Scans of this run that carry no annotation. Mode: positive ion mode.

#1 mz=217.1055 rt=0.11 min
111.044  0.084
131.001  0.186
149.012  0.465
155.070  0.150
157.026  0.109
167.023  0.137
173.081  0.142
177.007  0.416
194.944  0.232
217.105  1.000

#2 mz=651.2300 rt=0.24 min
85.028  0.069
90.977  0.088
121.029  0.064
138.055  0.256
145.050  0.065
163.061  0.059
204.088  0.061
274.092  0.173
337.104  1.000
338.108  0.184

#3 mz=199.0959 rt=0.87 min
93.070  0.294
95.049  0.560
99.044  0.476
123.044  0.830
128.951  0.365
135.080  0.532
139.075  1.000
163.076  0.406
181.086  0.407
199.095  0.748

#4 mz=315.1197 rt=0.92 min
105.034  0.150
149.060  1.000
150.063  0.102

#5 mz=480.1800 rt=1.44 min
127.039  0.059
151.039  0.187
165.055  0.043
181.050  0.053
225.109  0.083
283.114  0.055
283.150  0.043
303.086  1.000
304.090  0.224
420.240  0.038

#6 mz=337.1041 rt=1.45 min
84.960  0.005
85.029  0.005
89.060  0.005
93.070  0.006
95.049  0.007
109.065  0.006
127.075  0.012
197.081  0.007
291.081  0.007
337.104  1.000

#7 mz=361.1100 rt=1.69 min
87.044  0.139
105.034  0.035
140.047  0.035
155.071  0.045
163.076  0.114
165.091  0.071
181.050  1.000
182.053  0.108
199.060  0.040
208.098  0.040

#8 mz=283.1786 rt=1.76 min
89.060  1.000
95.049  0.044
99.044  0.080
114.066  0.095
133.086  0.434
177.113  0.085
239.149  0.043
241.016  0.059
259.027  0.066
265.142  0.063

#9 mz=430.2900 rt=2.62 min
93.070  0.640
95.086  0.640
99.044  1.000
107.086  0.545
109.065  0.588
123.081  0.750
125.096  0.897
127.076  0.682
183.102  0.592
333.221  0.560

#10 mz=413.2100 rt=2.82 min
81.070  0.086
95.086  0.099
99.044  0.096
107.086  0.103
125.096  0.106
133.101  0.085
143.107  0.083
209.117  0.089
253.196  0.072
413.215  1.000

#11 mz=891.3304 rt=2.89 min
205.047  0.143
253.134  0.053
279.113  0.034
297.123  1.000
298.126  0.132
299.138  0.095
583.256  0.344
584.261  0.137

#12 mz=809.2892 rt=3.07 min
69.034  0.095
190.087  0.092
205.098  0.117
241.134  0.449
255.113  0.170
281.129  0.106
283.108  0.130
299.139  1.000
300.142  0.178
475.172  0.234

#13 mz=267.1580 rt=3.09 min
95.086  0.150
99.044  0.159
99.081  0.163
107.086  0.144
121.101  0.157
209.118  0.149
231.138  0.147
249.149  0.153
249.185  0.171
267.157  1.000

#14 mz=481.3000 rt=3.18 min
81.070  0.809
95.086  0.753
107.086  0.718
121.101  0.702
126.022  0.823
133.101  1.000
145.101  0.699
147.117  0.647
159.117  0.714
383.332  0.674

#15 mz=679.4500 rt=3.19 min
93.070  0.022
125.096  0.034
126.055  0.027
143.086  0.031
183.117  0.058
204.086  0.023
227.128  0.034
243.138  0.177
351.215  1.000
352.218  0.160

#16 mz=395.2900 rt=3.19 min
81.070  0.732
93.070  0.596
95.086  0.683
107.086  0.724
121.101  0.595
125.096  0.659
159.117  0.821
197.154  0.604
253.195  0.885
395.295  1.000

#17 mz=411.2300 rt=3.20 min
81.070  0.328
93.070  0.309
95.086  0.336
99.044  0.401
107.086  0.355
121.101  0.321
125.096  0.361
127.112  0.338
240.160  0.303
411.235  1.000

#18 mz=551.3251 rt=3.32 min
81.070  0.440
93.070  0.400
95.086  0.541
99.044  0.438
107.086  0.634
109.101  0.490
121.101  0.400
125.096  0.666
335.183  0.574
551.322  1.000

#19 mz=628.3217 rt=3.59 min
81.070  0.747
89.060  0.706
95.086  0.944
99.044  0.578
107.086  0.712
109.101  0.694
125.096  1.000
137.060  0.584
227.128  0.795
575.279  0.753

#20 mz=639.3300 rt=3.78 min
81.070  0.417
95.086  0.429
97.101  0.358
107.086  0.362
109.101  0.340
125.096  0.513
165.091  0.387
211.094  0.562
227.128  0.324
639.335  1.000

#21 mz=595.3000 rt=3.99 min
81.070  0.621
89.060  0.725
95.086  0.753
107.049  0.981
107.086  0.646
123.044  0.713
125.096  0.795
133.065  0.656
149.060  0.558
187.112  1.000

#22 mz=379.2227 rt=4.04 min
55.018  0.032
57.070  0.033
175.016  1.000
176.019  0.058
193.026  0.262
249.089  0.297
250.092  0.040
305.151  0.080
323.163  0.059
337.105  0.028

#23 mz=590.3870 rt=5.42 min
165.019  0.082
167.034  0.051
183.029  0.102
209.008  0.058
211.024  0.100
239.019  0.067
257.029  1.000
258.033  0.085
313.091  0.138
411.363  0.074

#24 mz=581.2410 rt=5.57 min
143.107  0.100
226.074  0.116
241.097  0.661
253.097  0.515
282.279  0.136
283.108  1.000
284.111  0.145
295.107  0.359
297.123  0.160
299.139  0.212

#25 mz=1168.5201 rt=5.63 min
211.087  0.039
271.107  0.062
286.131  0.403
287.134  0.043
297.123  0.079
299.139  1.000
300.142  0.111
583.256  0.026
584.264  0.130
585.266  0.043

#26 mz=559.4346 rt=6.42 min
59.050  0.048
66.075  0.030
128.107  0.028
194.023  0.029
219.100  0.356
233.115  1.000
234.119  0.117
268.298  0.029
391.260  0.028
559.434  0.489

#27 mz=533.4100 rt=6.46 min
71.086  0.025
89.060  0.025
249.146  1.000
250.150  0.162
533.410  0.209

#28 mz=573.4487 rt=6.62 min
233.115  1.000
234.118  0.102
573.449  0.211

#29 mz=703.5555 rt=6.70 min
57.071  0.022
179.889  0.028
184.074  0.057
317.655  0.029
335.219  1.000
336.222  0.111
516.971  0.030
581.597  0.030

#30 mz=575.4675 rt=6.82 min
64.985  0.021
101.071  0.090
176.815  0.025
235.131  1.000
236.135  0.142
269.248  0.034
410.406  0.026
501.924  0.027
575.467  0.414

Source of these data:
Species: Homo sapiens
Instrument: Q Exactive
Extract: ethanol-water (9:1)
Method: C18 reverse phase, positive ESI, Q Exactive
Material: feces
Time: day 2
